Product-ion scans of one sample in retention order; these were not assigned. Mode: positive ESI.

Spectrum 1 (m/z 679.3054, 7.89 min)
365.1353 100
337.1067 53
366.1393 27
338.1078 12
175.1327 5
424.3068 5
231.1351 5
677.4720 5
142.0051 4
243.1027 4
332.7495 4
340.1109 4
514.4506 4
117.0599 4

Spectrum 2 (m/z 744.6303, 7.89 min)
727.5522 100
728.5696 40
177.1160 39
357.3348 39
729.5652 37
741.6348 36
228.1821 31
338.1053 30
263.1648 29
424.3190 27
504.2864 27
670.4724 27
95.0836 25
221.1436 25

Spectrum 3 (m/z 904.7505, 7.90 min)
485.2648 100
173.1571 80
289.2264 75
888.6649 75
348.2946 70
788.4315 70
285.0687 65
115.1135 60
231.1999 60
632.4194 60
887.6912 60
247.2121 57
879.0088 55
174.1604 52

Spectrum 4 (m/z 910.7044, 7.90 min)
906.7115 100
133.0935 50
484.1835 50
647.4384 50
165.1587 48
227.0242 48
285.2063 48
502.2880 48
714.4865 48
177.1673 45
244.1765 45
313.2687 45
321.9323 45
907.7123 36

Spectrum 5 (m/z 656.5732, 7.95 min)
639.5024 100
640.5077 59
133.0849 41
313.3074 25
365.1338 23
309.1843 22
641.5153 21
338.1052 19
265.1630 18
415.2546 17
105.0372 16
177.1098 16
221.1410 15
117.0968 14

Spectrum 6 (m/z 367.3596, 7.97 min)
365.1363 100
159.1180 6
262.2592 4
145.1012 4
247.2444 3
163.1513 3
261.2638 3
273.2576 3
285.2567 3
241.1984 3
339.2955 3
194.1997 2
255.2116 2
193.1924 2

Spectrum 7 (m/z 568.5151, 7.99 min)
551.4504 100
552.4573 37
327.1998 24
133.0855 18
313.3005 16
328.2039 14
177.1118 14
357.3280 11
463.4033 9
338.1026 9
507.4292 7
358.3369 7
329.1720 7
279.2273 6

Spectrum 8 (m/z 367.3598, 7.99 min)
365.1357 100
105.0718 5
145.0983 3
127.0797 3
88.0526 2
160.9896 2
360.2515 2
157.1004 2
243.1009 2
93.0683 2
137.0217 2
162.9050 2
187.1575 2
211.0508 2

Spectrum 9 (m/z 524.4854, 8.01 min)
507.4246 100
508.4275 18
283.1749 17
133.0872 14
509.4303 11
177.1117 9
419.3776 7
313.3102 6
482.3259 4
95.0894 4
284.1822 4
357.3333 4
402.3982 4
522.5936 4

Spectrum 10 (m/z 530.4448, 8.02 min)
119.0864 100
357.2912 100
239.1475 88
527.4388 84
295.1504 80
349.9404 80
385.1685 80
132.9834 76
157.0805 76
294.1299 76
306.2175 76
382.8345 76
416.9664 76
337.1052 72

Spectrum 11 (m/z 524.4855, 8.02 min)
507.4270 100
508.4295 46
133.0858 29
283.1723 27
313.3084 23
177.1134 13
509.4373 10
479.3828 9
265.1600 9
284.1875 9
406.2444 9
111.1138 9
285.1761 9
488.3753 9

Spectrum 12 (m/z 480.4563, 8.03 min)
463.3994 100
464.4023 34
133.0843 25
239.1478 25
240.1474 14
177.1121 13
465.4138 11
126.0708 10
313.3068 10
141.1165 8
184.9715 8
430.0354 8
436.3714 8
151.0930 7

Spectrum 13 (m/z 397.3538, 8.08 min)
141.0925 100
395.3739 65
105.0351 57
123.0815 54
131.0871 54
284.9075 50
307.2657 50
141.1132 48
249.0914 48
315.1437 46
133.0820 43
286.2516 43
370.1305 43
97.0656 41

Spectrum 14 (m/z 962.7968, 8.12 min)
289.2355 100
173.1532 75
946.6913 53
960.6892 53
383.3871 51
231.2166 49
174.1656 47
335.2276 47
666.1698 47
764.9616 47
303.1147 44
961.1145 40
277.9230 39
926.8865 39

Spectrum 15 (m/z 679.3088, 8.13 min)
365.1354 100
337.1037 50
366.1403 22
338.1099 8
367.1343 6
598.4873 4
603.4587 4
335.0638 3
471.3799 3
151.1076 3
183.1048 3
312.9695 3
365.2312 3
437.1940 3

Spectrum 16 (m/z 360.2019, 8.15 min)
163.0756 100
105.0333 40
164.0796 19
106.0380 7
239.1875 4
323.1928 3
293.0328 3
162.0306 3
204.9799 3
221.1192 3
268.9179 3

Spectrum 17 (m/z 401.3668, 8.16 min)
384.3349 100
399.3022 95
291.2671 87
129.0702 85
201.1605 72
121.1064 62
91.0556 60
93.0664 60
109.1046 60
95.0855 57
105.0698 57
379.9533 57
161.0981 55
207.1434 55

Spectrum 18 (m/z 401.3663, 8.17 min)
158.9676 100
399.3087 93
119.0821 90
219.1486 83
289.2129 79
342.2576 79
377.2374 79
399.1699 79
109.0983 76
261.1093 76
366.3189 76
141.0932 72
95.0894 69
131.0848 69

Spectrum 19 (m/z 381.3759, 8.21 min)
255.2121 100
137.1310 66
159.1152 58
147.1155 49
261.2576 47
207.2107 45
112.0883 44
213.1664 42
149.1367 40
145.1053 38
227.2279 37
109.1024 36
169.1017 36
141.0777 34

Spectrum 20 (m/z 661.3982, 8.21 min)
283.1013 100
541.4006 89
409.3117 73
365.1513 61
137.9191 55
195.0578 55
132.0838 52
653.4472 52
151.0318 50
542.4205 50
233.0767 48
265.1022 48
361.2672 48
398.3954 48

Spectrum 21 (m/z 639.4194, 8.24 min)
559.4166 100
560.4231 49
561.4197 23
538.4304 8
555.4599 7
301.2171 5
377.7664 5
459.2759 5
559.6479 5
637.4418 5
334.2852 5
505.8098 5
135.0781 4
177.1063 4

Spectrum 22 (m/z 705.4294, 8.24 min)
365.1350 100
366.1350 26
585.4333 24
163.0730 21
586.4294 18
604.4450 14
605.4499 13
284.1192 12
663.4882 11
456.2257 9
107.0087 8
223.1669 8
154.0573 8
239.0951 8

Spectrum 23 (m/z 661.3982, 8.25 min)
541.4081 100
239.0856 54
542.4033 30
581.3842 28
583.4958 26
581.4656 24
557.3988 24
142.9372 23
283.1091 20
469.3551 20
147.1161 19
175.1326 18
261.1429 18
651.4716 18

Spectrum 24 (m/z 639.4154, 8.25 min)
559.4186 100
560.4239 42
561.4275 14
628.9656 6
402.7132 6
637.4520 6
355.2345 6
144.9799 5
210.1129 5
354.8373 5
458.2497 5
500.3645 5
519.1151 5
630.4515 5

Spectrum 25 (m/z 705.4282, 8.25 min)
365.1357 100
585.4321 46
163.0743 13
287.1504 11
586.4376 11
337.0941 11
605.4453 10
626.4448 9
604.4453 9
701.9403 9
307.2203 8
187.0024 8
281.0942 8
653.0915 7

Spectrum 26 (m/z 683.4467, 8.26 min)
603.4416 100
604.4515 43
365.1357 32
366.1396 23
338.1088 14
605.4409 12
559.4159 9
600.5026 9
598.4924 9
301.2206 9
147.1112 8
146.9569 8
109.0671 7
127.9913 6

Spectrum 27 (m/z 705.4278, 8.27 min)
365.1369 100
366.1422 25
585.4370 20
142.9354 11
587.4252 7
586.4327 7
163.0714 6
239.0869 5
338.1044 5
703.2747 5
606.4498 5
466.2394 4
265.0969 4
367.1379 4

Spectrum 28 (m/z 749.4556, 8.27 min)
629.4597 100
630.4637 58
231.1954 35
365.1191 33
631.4851 29
648.4760 28
251.1983 27
647.4821 25
356.7763 24
431.2359 24
649.4656 24
414.1937 22
646.4543 21
185.1282 20

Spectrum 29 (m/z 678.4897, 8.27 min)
365.1345 100
337.1074 40
598.4882 32
366.1392 28
599.4921 13
603.4459 12
581.4683 9
338.1112 7
337.2072 6
364.7563 6
225.1496 5
380.2632 5
141.1179 5
597.9840 5

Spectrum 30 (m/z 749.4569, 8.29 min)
629.4568 100
630.4639 48
649.4758 38
173.1517 36
337.0977 33
310.2844 32
650.4742 29
290.2247 28
227.1290 27
252.1636 27
221.0791 26
229.1954 26
647.4658 26
311.1606 25

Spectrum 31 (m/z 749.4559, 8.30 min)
629.4583 100
630.4673 56
648.4697 36
365.1318 31
746.6468 31
743.0520 27
446.1910 25
453.3808 23
185.1283 22
649.4766 22
650.4839 22
115.1125 21
243.1709 21
173.1501 21

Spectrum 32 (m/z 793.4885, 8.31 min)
673.4823 100
674.4829 84
692.5010 60
693.5225 48
365.1374 39
351.2099 36
264.2367 34
337.0988 34
362.8677 34
522.8776 34
353.2213 33
585.4333 33
265.0986 31
295.2256 30

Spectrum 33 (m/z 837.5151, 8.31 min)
717.5136 100
737.5284 44
738.5439 39
736.5234 38
702.8417 37
718.5161 35
267.1179 34
493.4239 34
757.5657 34
298.7206 32
159.1406 31
327.1189 31
493.3311 31
835.6262 31

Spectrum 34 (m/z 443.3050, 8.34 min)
441.3350 100
440.3635 25
168.0950 15
176.1499 14
255.2294 12
422.4208 12
166.1261 11
181.1193 11
207.1778 11
245.1158 11
374.8893 11
428.3549 11
183.1103 11
187.0786 11

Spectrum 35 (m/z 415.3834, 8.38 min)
135.1198 100
163.1310 100
145.0997 96
413.3229 96
107.0520 92
133.0982 92
398.3363 92
144.0860 88
233.1498 88
253.2131 88
105.0291 85
123.0859 85
262.2592 85
271.2120 81

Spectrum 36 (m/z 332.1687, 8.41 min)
149.0591 100
105.0342 27
150.0644 15
106.0361 8
209.1199 7
233.1316 7
129.9854 6
205.1879 6
278.1851 6

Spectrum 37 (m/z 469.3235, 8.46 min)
95.0506 100
339.2256 76
261.1075 74
122.1061 71
302.2152 71
267.2900 62
312.9236 62
301.8661 59
416.0693 59
421.3381 59
149.0663 56
335.9012 56
367.7814 56
337.1025 44

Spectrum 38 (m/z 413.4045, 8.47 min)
395.3657 100
396.3676 49
255.2107 30
161.1337 28
297.2670 26
411.3569 25
119.0826 22
353.3209 20
145.0957 18
301.1426 18
177.1288 17
234.2285 17
261.2641 17
159.1161 17

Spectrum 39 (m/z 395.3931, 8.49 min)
145.0999 100
133.1020 68
173.1325 60
157.1038 57
159.1170 55
147.1175 46
213.1646 45
255.2095 42
241.1965 40
111.1186 31
125.1295 31
199.1486 30
227.1810 29
215.1819 28

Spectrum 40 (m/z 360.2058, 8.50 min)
163.0758 100
105.0325 38
164.0785 16
106.0388 6
219.1131 4
321.2261 4
315.1823 4
141.1249 3
342.2353 3
224.8811 3

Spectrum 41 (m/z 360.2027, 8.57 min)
163.0759 100
105.0335 51
164.0798 34
107.0416 5
323.2248 5
295.1979 4
106.0339 4
221.1220 4
113.0630 4
223.1490 4
149.1391 4

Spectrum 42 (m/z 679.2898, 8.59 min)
365.1347 100
337.1066 50
366.1384 22
338.1107 16
283.2629 7
676.6162 6
553.6575 5
214.1618 5
328.8978 5
367.1398 5
677.5975 5
675.6306 5
125.0948 5
270.9564 4

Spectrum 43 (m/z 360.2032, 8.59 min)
163.0754 100
105.0330 29
164.0775 15
173.0417 4
106.0360 3
307.7433 3
259.0874 3
101.9605 3
117.0684 2
197.1116 2
314.8119 2

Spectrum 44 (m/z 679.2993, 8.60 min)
365.1351 100
337.1043 43
366.1386 26
338.1053 11
676.6143 7
368.1383 5
339.1088 5
340.1971 5
255.1531 5
270.2206 5
298.7349 4
662.4135 4
141.1156 4
221.0897 4

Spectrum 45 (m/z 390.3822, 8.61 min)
255.2307 100
149.0241 14
168.0408 11
141.1605 10
255.1912 10
256.2366 10
373.3315 10
151.0979 9
141.1132 9
287.9698 9
375.3166 9
106.9512 8
306.9835 8
211.1519 8

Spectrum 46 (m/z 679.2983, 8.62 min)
365.1354 100
337.1035 55
366.1387 30
338.1065 17
367.1381 13
283.2645 7
284.7061 6
263.2324 6
123.0439 5
648.9619 5
284.2232 5
284.2735 5
277.2107 5
299.2396 5

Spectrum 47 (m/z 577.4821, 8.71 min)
568.9348 100
569.4316 60
571.4102 50
173.1522 39
365.1375 38
337.1065 38
338.1070 27
231.1955 26
115.1137 18
339.1151 18
233.1710 18
261.1072 16
550.8868 16
569.9344 15

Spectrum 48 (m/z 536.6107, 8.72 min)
284.2928 100
520.5117 82
243.9397 43
337.1064 42
534.3860 35
534.4883 35
256.2660 34
177.1118 29
151.1493 27
209.1889 27
280.2688 27
307.1543 27
125.0637 26
117.0728 25

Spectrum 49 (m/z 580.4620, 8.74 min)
577.9487 100
578.4471 54
577.4438 49
569.4384 39
571.4084 34
568.9374 32
571.9124 30
269.7220 22
231.1935 19
537.5754 19
578.9418 19
115.1107 18
569.9384 18
243.1752 17

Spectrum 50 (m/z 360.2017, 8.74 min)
163.0757 100
105.0342 31
164.0789 16
163.1082 3
161.9042 3
307.2240 3
78.0142 3
191.1583 3
296.1933 3
116.0702 2
165.0773 2
226.9464 2
106.0412 2
164.1077 2

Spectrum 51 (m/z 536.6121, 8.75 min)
284.2942 100
365.1393 58
264.2680 41
303.1494 41
125.0992 36
193.1233 36
257.1547 36
337.0941 36
534.4714 36
220.2272 34
366.1400 34
414.2059 34
166.0927 33
199.1435 31

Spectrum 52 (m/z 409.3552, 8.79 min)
407.2147 100
363.3159 76
333.2102 63
191.0757 55
209.1198 55
107.9706 53
98.9138 50
364.2996 50
407.3745 42
269.2539 37

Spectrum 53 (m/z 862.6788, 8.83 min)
264.2685 100
520.5063 54
844.6102 35
521.5107 34
265.2715 25
252.2701 22
538.5215 19
282.2787 17
845.6188 13
846.6160 11
539.5435 9
256.2612 7
502.4873 5
522.5266 5

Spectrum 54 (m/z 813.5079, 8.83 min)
365.1356 100
471.3058 65
366.1371 24
472.3093 20
184.1555 6
369.1324 5
424.1548 5
243.1024 5
200.8699 5
366.0864 5
384.9261 5
604.2626 5
810.3241 5
271.1526 4

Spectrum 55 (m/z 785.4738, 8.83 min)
337.1034 100
471.3068 82
472.3037 37
365.1378 17
338.1090 13
783.5753 11
231.1983 10
366.1379 8
105.0676 7
367.1371 7
257.0461 7
186.1169 6
298.8130 6
544.2142 6

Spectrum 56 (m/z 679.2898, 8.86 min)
365.1365 100
337.1031 37
366.1392 19
338.1075 11
551.3281 6
367.1472 6
663.4506 5
283.2646 5
664.4652 5
607.3856 4
284.2668 3
552.3353 3
243.1005 3
339.1143 2

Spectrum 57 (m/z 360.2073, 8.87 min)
163.0759 100
105.0338 30
164.0793 14
106.0357 5
127.8361 3
305.1780 3
154.1906 2
207.2063 2
103.0799 2

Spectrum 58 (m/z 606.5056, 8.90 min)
365.1342 100
598.4563 80
597.9536 79
233.1709 46
173.1539 39
115.1117 38
268.1556 38
261.1153 36
495.2896 35
327.7666 28
225.1766 26
366.1369 26
599.4698 26
232.1853 24

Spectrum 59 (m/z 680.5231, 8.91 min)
365.1346 100
337.1064 32
366.1375 20
383.1421 20
663.4544 15
327.0754 14
439.2095 14
664.4542 10
338.1071 10
495.2672 8
367.1410 8
496.2669 7
607.3922 7
384.1438 5

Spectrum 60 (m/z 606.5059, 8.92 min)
365.1386 100
366.1347 92
598.4582 80
597.9552 72
600.9432 60
600.4272 48
173.1526 45
598.9628 45
265.1385 44
328.2657 37
269.7212 36
289.2434 36
231.1982 35
294.1164 35

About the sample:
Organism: Homo sapiens
Acquired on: maXis
Study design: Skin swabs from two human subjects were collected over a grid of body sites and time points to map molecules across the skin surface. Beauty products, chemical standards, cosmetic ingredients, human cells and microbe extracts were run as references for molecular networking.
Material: skin swab
Study: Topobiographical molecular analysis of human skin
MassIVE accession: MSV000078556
